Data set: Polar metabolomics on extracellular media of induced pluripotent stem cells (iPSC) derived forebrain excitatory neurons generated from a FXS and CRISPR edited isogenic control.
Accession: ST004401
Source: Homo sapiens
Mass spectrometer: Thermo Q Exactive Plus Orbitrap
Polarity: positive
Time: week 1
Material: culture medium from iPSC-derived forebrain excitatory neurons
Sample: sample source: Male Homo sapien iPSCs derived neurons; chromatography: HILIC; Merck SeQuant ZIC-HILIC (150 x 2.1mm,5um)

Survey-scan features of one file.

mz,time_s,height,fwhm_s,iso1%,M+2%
212.105,158,9.5e4,10,-,-
119.085,158,9.4e4,16,-,-
136.067,158,9.0e4,27,-,-
142.098,158,8.8e4,137,-,-
302.103,158,8.6e4,27,-,-
423.182,158,8.6e4,57,-,-
75.056,158,7.2e4,19,-,-
161.082,158,7.1e4,32,-,-
144.048,158,6.3e4,16,-,-
175.144,158,6.0e4,36,-,-
141.077,158,6.0e4,36,-,-
217.154,158,5.8e4,24,-,-
170.081,158,4.3e4,17,-,-
190.107,159,3.0e5,69,-,-
152.082,159,2.0e5,42,-,-
212.084,159,1.1e5,32,-,-
96.081,159,8.4e4,46,-,-
182.118,159,5.4e4,33,-,-
105.074,159,4.4e4,14,-,-
160.076,161,3.8e5,13,-,-
100.024,161,2.1e5,42,-,-
478.079,161,1.5e5,49,-,-
137.071,161,1.2e5,20,-,-
353.207,161,7.1e4,44,-,-
400.356,161,6.4e4,24,-,-
272.186,161,5.9e4,13,-,-
230.139,161,5.7e4,43,-,-
180.077,161,5.2e4,27,-,-
166.123,161,5.1e4,20,-,-
173.082,161,4.5e4,19,-,-
115.089,161,4.3e4,10,-,-
229.119,161,4.1e4,14,-,-
280.121,162,2.8e5,42,-,-
175.098,162,1.6e5,143,-,-
208.110,162,1.3e5,24,-,-
167.118,162,1.1e5,47,-,-
281.106,162,1.0e5,20,-,-
142.123,162,7.6e4,85,-,-
113.091,162,7.5e4,42,-,-
274.165,162,6.9e4,33,-,-
205.108,162,6.7e4,20,-,-
399.845,162,6.5e4,33,-,-
168.102,162,5.6e4,42,-,-
208.104,162,5.2e4,27,-,-
424.089,162,5.0e4,13,-,-
163.087,162,3.8e4,9,-,-
114.075,162,3.8e4,13,-,-
821.177,164,4.5e5,47,35,18
123.041,164,2.3e5,50,-,-
400.137,164,1.9e5,44,-,-
373.099,164,1.6e5,19,-,-
400.176,164,1.1e5,13,-,-
108.056,164,6.0e4,22,-,-
222.116,165,1.7e5,43,-,-
220.083,165,1.5e5,37,-,-
207.124,165,4.6e4,10,-,-
222.098,166,2.5e5,82,-,-
423.087,166,2.5e5,52,-,-
400.025,166,1.0e5,42,-,-
136.056,166,1.0e5,34,-,-
302.125,166,5.9e4,13,-,-
194.137,166,5.1e4,14,-,-
206.114,168,1.7e5,22,-,-
249.134,168,1.1e5,29,-,-
320.135,168,8.9e4,70,-,-
215.094,168,6.3e4,26,-,-
95.086,168,6.0e4,22,-,-
264.157,168,5.7e4,24,-,-
252.049,168,5.7e4,9,-,-
96.064,168,5.3e4,32,-,-
121.051,168,4.6e4,13,-,-
156.981,168,3.8e4,22,-,-
192.138,169,2.8e5,39,-,-
89.060,169,8.7e4,43,-,-
128.090,169,4.8e4,13,-,-
156.042,171,4.5e5,26,-,-
204.088,171,3.9e5,96,-,-
330.060,171,3.1e5,47,-,-
158.118,171,2.1e5,127,-,-
179.093,171,1.5e5,144,-,-
170.165,171,1.2e5,16,-,-
232.083,171,8.5e4,91,-,-
96.056,171,8.1e4,150,-,-
205.108,171,7.0e4,60,-,-
237.134,171,6.8e4,20,-,-
204.124,171,6.2e4,33,-,-
159.149,171,5.9e4,47,-,-
135.053,171,5.0e4,33,-,-
187.144,171,5.0e4,29,-,-
124.059,171,4.9e4,9,-,-
180.088,171,4.7e4,33,-,-
152.093,171,4.4e4,9,-,-
487.028,171,3.7e4,11,-,-
85.077,172,3.4e5,40,-,-
129.102,172,2.5e5,157,-,-
100.076,172,1.9e5,144,-,-
154.053,172,1.8e5,10,-,-
141.102,172,1.5e5,151,-,-
206.117,172,1.1e5,22,-,-
110.097,172,9.6e4,50,-,-
